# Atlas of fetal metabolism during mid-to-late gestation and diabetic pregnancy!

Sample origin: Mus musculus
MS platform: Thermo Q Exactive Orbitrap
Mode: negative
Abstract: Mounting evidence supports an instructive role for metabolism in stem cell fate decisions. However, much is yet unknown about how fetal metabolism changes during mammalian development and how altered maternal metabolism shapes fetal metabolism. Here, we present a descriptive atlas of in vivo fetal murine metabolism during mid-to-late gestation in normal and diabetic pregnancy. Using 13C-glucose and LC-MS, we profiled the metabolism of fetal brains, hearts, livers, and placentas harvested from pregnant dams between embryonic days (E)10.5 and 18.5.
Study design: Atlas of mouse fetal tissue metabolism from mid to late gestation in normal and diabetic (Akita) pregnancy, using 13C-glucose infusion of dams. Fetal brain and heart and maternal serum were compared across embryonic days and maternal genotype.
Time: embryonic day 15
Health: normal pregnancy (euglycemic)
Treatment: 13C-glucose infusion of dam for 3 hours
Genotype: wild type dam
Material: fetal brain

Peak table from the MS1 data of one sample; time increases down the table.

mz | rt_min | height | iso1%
178.902 | 9.38 | 3.9e4 | -
663.023 | 9.38 | 3.8e4 | -
315.950 | 9.38 | 3.7e4 | -
523.056 | 9.38 | 3.2e4 | -
284.528 | 9.38 | 3.1e4 | -
135.049 | 9.38 | 2.9e4 | -
392.991 | 9.44 | 2.5e5 | -
490.967 | 9.44 | 7.2e4 | -
196.990 | 9.44 | 6.6e4 | -
195.999 | 9.44 | 5.2e4 | -
106.979 | 9.44 | 4.6e4 | -
195.979 | 9.44 | 3.7e4 | -
491.045 | 9.44 | 3.4e4 | -
217.973 | 9.44 | 2.8e4 | -
196.029 | 9.44 | 2.2e4 | -
314.169 | 9.44 | 2.0e4 | -
89.041 | 9.44 | 1.9e4 | -
79.956 | 9.49 | 1.2e5 | -
371.945 | 9.49 | 1.1e5 | -
135.071 | 9.49 | 7.1e4 | -
665.213 | 9.49 | 6.5e4 | -
134.988 | 9.49 | 6.2e4 | -
97.491 | 9.49 | 6.2e4 | -
176.019 | 9.49 | 4.6e4 | -
149.985 | 9.49 | 4.3e4 | -
116.070 | 9.49 | 3.2e4 | -
701.940 | 9.49 | 3.1e4 | -
125.005 | 9.49 | 2.4e4 | -
500.971 | 9.54 | 1.6e5 | -
625.932 | 9.54 | 1.4e5 | 36
460.026 | 9.54 | 9.1e4 | -
511.003 | 9.54 | 9.1e4 | -
369.956 | 9.54 | 7.2e4 | -
570.962 | 9.54 | 7.1e4 | 27
323.028 | 9.54 | 6.4e4 | -
408.011 | 9.54 | 6.2e4 | -
365.060 | 9.54 | 5.9e4 | -
505.948 | 9.54 | 5.7e4 | -
536.067 | 9.54 | 5.7e4 | -
723.911 | 9.54 | 5.4e4 | -
449.032 | 9.54 | 5.3e4 | -
353.935 | 9.54 | 5.2e4 | -
338.988 | 9.54 | 4.9e4 | -
506.291 | 9.54 | 4.9e4 | -
196.019 | 9.54 | 4.9e4 | -
388.019 | 9.54 | 4.7e4 | -
94.991 | 9.54 | 4.2e4 | -
264.980 | 9.54 | 3.8e4 | -
641.911 | 9.54 | 3.6e4 | -
524.960 | 9.54 | 3.3e4 | -
366.063 | 9.54 | 3.0e4 | -
312.463 | 9.54 | 3.0e4 | -
506.037 | 9.54 | 2.8e4 | -
392.902 | 9.54 | 2.6e4 | -
104.034 | 9.54 | 2.4e4 | -
522.952 | 9.54 | 2.0e4 | -
745.894 | 9.54 | 1.6e4 | -
237.091 | 9.54 | 1.5e4 | -
264.473 | 9.59 | 2.5e5 | -
252.490 | 9.59 | 2.1e5 | -
516.971 | 9.59 | 1.9e5 | 40
456.021 | 9.59 | 1.8e5 | 18
175.035 | 9.59 | 1.3e5 | -
180.521 | 9.59 | 1.0e5 | -
543.933 | 9.59 | 8.9e4 | -
372.035 | 9.59 | 8.4e4 | -
276.980 | 9.59 | 8.1e4 | -
530.964 | 9.59 | 7.2e4 | 36
284.978 | 9.59 | 6.9e4 | -
545.966 | 9.59 | 6.7e4 | -
158.924 | 9.59 | 6.6e4 | -
565.959 | 9.59 | 6.2e4 | 40
407.008 | 9.59 | 6.1e4 | -
176.038 | 9.59 | 5.8e4 | -
200.993 | 9.59 | 5.0e4 | -
373.038 | 9.59 | 4.8e4 | -
135.024 | 9.59 | 4.7e4 | -
406.031 | 9.59 | 4.6e4 | -
576.948 | 9.59 | 3.6e4 | -
465.474 | 9.59 | 3.5e4 | -
424.976 | 9.59 | 3.4e4 | -
384.032 | 9.59 | 3.2e4 | -
645.921 | 9.59 | 2.9e4 | -
528.457 | 9.59 | 2.7e4 | -
126.498 | 9.59 | 2.5e4 | -
442.974 | 9.59 | 2.3e4 | -
184.968 | 9.59 | 2.0e4 | -
429.031 | 9.59 | 2.0e4 | -
119.034 | 9.59 | 1.8e4 | -
158.919 | 9.59 | 1.6e4 | -
262.032 | 9.65 | 2.3e5 | 30
254.991 | 9.65 | 1.3e5 | -
467.043 | 9.65 | 1.2e5 | 25
319.000 | 9.65 | 1.1e5 | -
317.098 | 9.65 | 8.2e4 | -
135.023 | 9.65 | 5.4e4 | -
480.970 | 9.65 | 5.1e4 | -
135.043 | 9.65 | 4.8e4 | -
766.017 | 9.65 | 4.7e4 | -
647.915 | 9.65 | 4.6e4 | -
271.999 | 9.65 | 4.5e4 | -
308.978 | 9.65 | 3.5e4 | -
748.054 | 9.65 | 3.2e4 | -
177.042 | 9.65 | 3.1e4 | -
182.947 | 9.65 | 3.0e4 | -
230.996 | 9.65 | 2.9e4 | -
583.964 | 9.65 | 2.8e4 | -
447.933 | 9.65 | 2.6e4 | -
158.995 | 9.65 | 2.4e4 | -
542.927 | 9.65 | 2.4e4 | -
505.861 | 9.65 | 2.4e4 | -
184.891 | 9.65 | 2.2e4 | -
770.027 | 9.65 | 2.1e4 | -
587.938 | 9.65 | 1.7e4 | -
205.159 | 9.65 | 1.5e4 | -
265.042 | 9.70 | 2.1e5 | -
742.067 | 9.70 | 7.7e4 | -
339.035 | 9.70 | 7.5e4 | -
549.936 | 9.70 | 6.1e4 | 27
313.034 | 9.70 | 5.7e4 | -
310.988 | 9.70 | 4.3e4 | -
94.991 | 9.70 | 4.2e4 | -
416.965 | 9.70 | 4.2e4 | -
295.023 | 9.70 | 2.5e4 | -
309.506 | 9.70 | 2.2e4 | -
363.019 | 9.70 | 2.1e4 | -
260.125 | 9.70 | 1.9e4 | -
393.007 | 9.76 | 5.9e4 | -
373.099 | 9.76 | 5.0e4 | -
388.965 | 9.76 | 4.2e4 | -
275.088 | 9.76 | 3.3e4 | -
378.980 | 9.76 | 3.2e4 | -
160.961 | 9.76 | 2.4e4 | -
563.112 | 9.81 | 2.0e5 | 31
407.052 | 9.81 | 5.4e4 | -
262.962 | 9.81 | 2.9e4 | -
184.951 | 9.81 | 2.8e4 | -
349.053 | 9.81 | 2.7e4 | -
243.062 | 9.81 | 2.2e4 | -
302.147 | 9.81 | 2.1e4 | -
361.017 | 9.81 | 2.0e4 | -
254.033 | 9.81 | 1.7e4 | -
145.013 | 9.81 | 1.6e4 | -
183.029 | 9.86 | 9.8e4 | -
182.988 | 9.86 | 8.7e4 | -
274.140 | 9.86 | 6.6e4 | -
303.136 | 9.86 | 6.4e4 | -
118.997 | 9.86 | 5.9e4 | -
479.036 | 9.86 | 5.4e4 | -
810.077 | 9.86 | 3.9e4 | -
618.108 | 9.86 | 3.4e4 | -
415.519 | 9.86 | 3.3e4 | -
185.027 | 9.86 | 3.3e4 | -
149.008 | 9.86 | 2.4e4 | -
156.029 | 9.86 | 2.3e4 | -
400.973 | 9.86 | 2.0e4 | -
156.065 | 9.86 | 1.8e4 | -
443.015 | 9.91 | 1.8e5 | -
423.041 | 9.91 | 1.2e5 | -
495.109 | 9.91 | 1.1e5 | 21
492.085 | 9.91 | 7.0e4 | -
288.083 | 9.91 | 6.4e4 | -
187.994 | 9.91 | 5.3e4 | -
629.155 | 9.91 | 5.2e4 | -
545.148 | 9.91 | 5.1e4 | -
347.047 | 9.91 | 4.9e4 | -
459.065 | 9.91 | 4.1e4 | -
475.086 | 9.91 | 4.0e4 | -
158.943 | 9.91 | 4.0e4 | -
521.019 | 9.91 | 3.9e4 | -
129.042 | 9.91 | 3.8e4 | -
200.055 | 9.91 | 3.7e4 | -
121.518 | 9.91 | 3.7e4 | -
130.533 | 9.91 | 3.6e4 | -
444.101 | 9.91 | 3.3e4 | -
75.771 | 9.91 | 3.1e4 | -
108.036 | 9.91 | 3.1e4 | -
194.905 | 9.91 | 3.0e4 | -
244.045 | 9.91 | 2.7e4 | -
307.096 | 9.91 | 2.7e4 | -
443.096 | 9.91 | 2.2e4 | -
224.915 | 9.91 | 1.6e4 | -
516.086 | 9.97 | 9.9e4 | -
168.980 | 9.97 | 7.6e4 | -
303.144 | 9.97 | 6.1e4 | -
513.120 | 9.97 | 4.9e4 | -
445.023 | 9.97 | 4.4e4 | -
381.061 | 9.97 | 1.9e4 | -
303.013 | 9.97 | 1.7e4 | -
155.044 | 9.97 | 1.5e4 | -
211.995 | 10.02 | 2.0e5 | -
330.022 | 10.02 | 1.7e5 | -
338.065 | 10.02 | 8.8e4 | -
195.007 | 10.02 | 2.4e4 | -
505.076 | 10.02 | 2.0e4 | -
331.071 | 10.02 | 1.8e4 | -
298.024 | 10.08 | 1.3e5 | -
182.955 | 10.08 | 9.0e4 | -
182.956 | 10.08 | 8.0e4 | -
302.946 | 10.08 | 4.4e4 | -
915.234 | 10.08 | 3.3e4 | -
182.980 | 10.08 | 3.0e4 | -
182.944 | 10.08 | 2.7e4 | -
238.108 | 10.08 | 2.5e4 | -
184.060 | 10.08 | 2.4e4 | -
126.029 | 10.08 | 1.8e4 | -
731.101 | 10.13 | 1.3e5 | 28
271.057 | 10.13 | 9.7e4 | -
333.028 | 10.13 | 9.5e4 | 38
380.014 | 10.13 | 7.3e4 | -
318.093 | 10.13 | 6.4e4 | -
611.552 | 10.13 | 6.1e4 | -
610.749 | 10.13 | 6.0e4 | -
569.550 | 10.13 | 5.8e4 | 50
152.787 | 10.13 | 4.7e4 | -
639.103 | 10.13 | 4.0e4 | -
334.025 | 10.13 | 3.6e4 | -
822.231 | 10.13 | 3.6e4 | -
622.127 | 10.13 | 2.8e4 | -
682.111 | 10.13 | 2.6e4 | -
641.107 | 10.13 | 2.5e4 | -
747.070 | 10.13 | 2.2e4 | -
939.700 | 10.13 | 2.0e4 | -
171.076 | 10.13 | 1.7e4 | -
78.792 | 10.13 | 1.6e4 | -
165.039 | 10.18 | 2.3e5 | -
917.219 | 10.18 | 1.2e5 | 72
254.981 | 10.18 | 7.4e4 | -
649.097 | 10.18 | 6.7e4 | 54
966.207 | 10.18 | 5.8e4 | 81
94.992 | 10.18 | 5.8e4 | -
175.997 | 10.18 | 5.5e4 | -
928.210 | 10.18 | 5.2e4 | 82
203.042 | 10.18 | 5.1e4 | -
393.078 | 10.18 | 4.8e4 | -
205.034 | 10.18 | 3.1e4 | -
304.060 | 10.18 | 3.1e4 | -
152.533 | 10.18 | 3.0e4 | -
977.196 | 10.18 | 2.9e4 | 112
200.985 | 10.18 | 2.6e4 | -
671.054 | 10.18 | 2.5e4 | -
70.348 | 10.18 | 2.5e4 | -
623.125 | 10.18 | 2.5e4 | -
353.004 | 10.24 | 2.0e5 | -
588.073 | 10.24 | 1.9e5 | 20
356.386 | 10.24 | 1.2e5 | 34
744.082 | 10.24 | 8.5e4 | 29
655.108 | 10.24 | 6.7e4 | 27
371.537 | 10.24 | 6.0e4 | -
248.023 | 10.24 | 3.8e4 | -
293.533 | 10.24 | 3.7e4 | -
753.082 | 10.24 | 2.9e4 | -
132.994 | 10.24 | 2.9e4 | -
671.117 | 10.24 | 2.2e4 | -
138.986 | 10.24 | 1.7e4 | -
261.149 | 10.24 | 1.5e4 | -
210.971 | 10.29 | 2.3e5 | -
610.111 | 10.29 | 1.6e5 | -
288.949 | 10.29 | 1.6e5 | -
714.243 | 10.29 | 1.1e5 | 41
554.121 | 10.29 | 8.5e4 | 35
209.975 | 10.29 | 6.0e4 | -
267.038 | 10.29 | 5.7e4 | -
270.938 | 10.29 | 5.6e4 | -
287.953 | 10.29 | 4.9e4 | -
304.552 | 10.29 | 4.7e4 | -
351.056 | 10.29 | 3.2e4 | -
736.226 | 10.29 | 3.2e4 | -
366.925 | 10.29 | 3.0e4 | -
116.982 | 10.29 | 2.7e4 | -
267.289 | 10.29 | 2.6e4 | -
88.977 | 10.29 | 2.6e4 | -
281.014 | 10.29 | 2.5e4 | -
88.964 | 10.29 | 2.2e4 | -
546.073 | 10.29 | 1.9e4 | -
289.949 | 10.29 | 1.9e4 | -
262.953 | 10.35 | 1.7e5 | -
313.003 | 10.35 | 1.1e5 | -
365.035 | 10.35 | 1.0e5 | 16
201.135 | 10.35 | 8.6e4 | -
182.934 | 10.35 | 7.0e4 | -
186.964 | 10.35 | 6.6e4 | -
300.039 | 10.35 | 4.7e4 | -
304.078 | 10.35 | 4.7e4 | -
812.215 | 10.35 | 3.8e4 | -
312.007 | 10.35 | 2.8e4 | -
88.996 | 10.35 | 2.7e4 | -
340.930 | 10.35 | 2.1e4 | -
223.009 | 10.35 | 1.5e4 | -
110.969 | 10.35 | 1.5e4 | -
166.974 | 10.40 | 2.0e5 | -
246.061 | 10.40 | 1.9e5 | -
247.056 | 10.40 | 1.5e5 | -
395.087 | 10.40 | 8.4e4 | -
401.049 | 10.40 | 7.5e4 | -
244.952 | 10.40 | 4.1e4 | -
390.980 | 10.40 | 4.0e4 | -
228.050 | 10.40 | 3.0e4 | -
229.046 | 10.40 | 3.0e4 | -
169.984 | 10.40 | 2.9e4 | -
228.920 | 10.40 | 2.8e4 | -
208.936 | 10.40 | 2.5e4 | -
180.980 | 10.40 | 2.3e4 | -
829.074 | 10.40 | 2.1e4 | -
336.050 | 10.40 | 1.9e4 | -
252.914 | 10.45 | 2.6e5 | -
118.941 | 10.45 | 2.5e5 | -
196.922 | 10.45 | 2.1e5 | -
344.028 | 10.45 | 1.4e5 | -
264.942 | 10.45 | 1.4e5 | -
348.902 | 10.45 | 1.3e5 | -
216.918 | 10.45 | 8.4e4 | -
308.047 | 10.45 | 6.5e4 | -
158.933 | 10.45 | 6.5e4 | -
272.921 | 10.45 | 6.3e4 | -
96.934 | 10.45 | 5.8e4 | -
271.924 | 10.45 | 5.6e4 | -
254.903 | 10.45 | 5.4e4 | -
272.914 | 10.45 | 5.2e4 | -
330.891 | 10.45 | 4.5e4 | -
96.949 | 10.45 | 4.4e4 | -
97.958 | 10.45 | 4.1e4 | -
96.962 | 10.45 | 3.9e4 | -
306.997 | 10.45 | 3.5e4 | -
254.912 | 10.45 | 3.4e4 | -
238.891 | 10.45 | 3.1e4 | -
232.883 | 10.45 | 3.1e4 | -
238.900 | 10.45 | 3.1e4 | -
175.936 | 10.45 | 3.0e4 | -
282.953 | 10.45 | 2.8e4 | -
298.036 | 10.45 | 2.7e4 | -
136.939 | 10.45 | 2.6e4 | -
152.916 | 10.45 | 2.5e4 | -
218.904 | 10.45 | 2.5e4 | -
136.951 | 10.45 | 2.2e4 | -
180.942 | 10.45 | 2.0e4 | -
184.968 | 10.45 | 1.7e4 | -
96.945 | 10.45 | 1.6e4 | -
288.987 | 10.51 | 1.1e5 | -
275.017 | 10.51 | 5.4e4 | -
336.015 | 10.51 | 4.8e4 | -
254.990 | 10.51 | 4.8e4 | -
273.001 | 10.51 | 2.7e4 | -
224.905 | 10.51 | 2.1e4 | -
134.915 | 10.51 | 2.1e4 | -
296.921 | 10.51 | 1.8e4 | -
290.993 | 10.57 | 4.6e4 | -
180.951 | 10.57 | 2.6e4 | -
402.994 | 10.63 | 1.2e5 | 15
183.028 | 10.63 | 9.7e4 | -
190.951 | 10.63 | 8.3e4 | -
94.992 | 10.63 | 7.0e4 | -
193.097 | 10.63 | 6.8e4 | -
463.999 | 10.63 | 5.5e4 | -
526.909 | 10.63 | 4.3e4 | 32
289.990 | 10.63 | 4.1e4 | -
252.959 | 10.63 | 4.0e4 | -
290.967 | 10.63 | 3.7e4 | -
520.906 | 10.63 | 3.4e4 | -
487.976 | 10.63 | 3.3e4 | -
220.504 | 10.63 | 3.2e4 | -
486.973 | 10.63 | 3.1e4 | -
194.100 | 10.63 | 2.8e4 | -
184.988 | 10.63 | 2.8e4 | -
586.059 | 10.63 | 2.6e4 | -
323.028 | 10.63 | 2.3e4 | -
463.983 | 10.63 | 2.1e4 | -
180.520 | 10.63 | 2.0e4 | -
624.889 | 10.63 | 1.9e4 | -
213.077 | 10.63 | 1.9e4 | -
265.467 | 10.63 | 1.9e4 | -
300.949 | 10.63 | 1.5e4 | -
130.021 | 10.68 | 2.5e5 | -
176.018 | 10.68 | 2.4e5 | -
372.969 | 10.68 | 1.7e5 | 41
191.048 | 10.68 | 1.7e5 | -
191.010 | 10.68 | 1.7e5 | -
190.988 | 10.68 | 1.6e5 | -
296.999 | 10.68 | 1.5e5 | -
212.988 | 10.68 | 1.4e5 | -
191.089 | 10.68 | 1.4e5 | -
131.025 | 10.68 | 1.4e5 | -
85.028 | 10.68 | 1.0e5 | -
182.991 | 10.68 | 9.9e4 | -
177.022 | 10.68 | 9.7e4 | -
374.976 | 10.68 | 8.7e4 | 36
293.997 | 10.68 | 8.6e4 | 30
193.055 | 10.68 | 7.7e4 | -
192.051 | 10.68 | 7.3e4 | -
192.994 | 10.68 | 7.1e4 | -
193.016 | 10.68 | 7.1e4 | -
191.991 | 10.68 | 6.7e4 | -
193.018 | 10.68 | 6.5e4 | -
192.093 | 10.68 | 6.3e4 | -
233.006 | 10.68 | 5.0e4 | -
192.015 | 10.68 | 5.0e4 | -
86.031 | 10.68 | 4.8e4 | -
371.973 | 10.68 | 4.7e4 | -
247.009 | 10.68 | 4.4e4 | -
190.982 | 10.68 | 3.9e4 | -
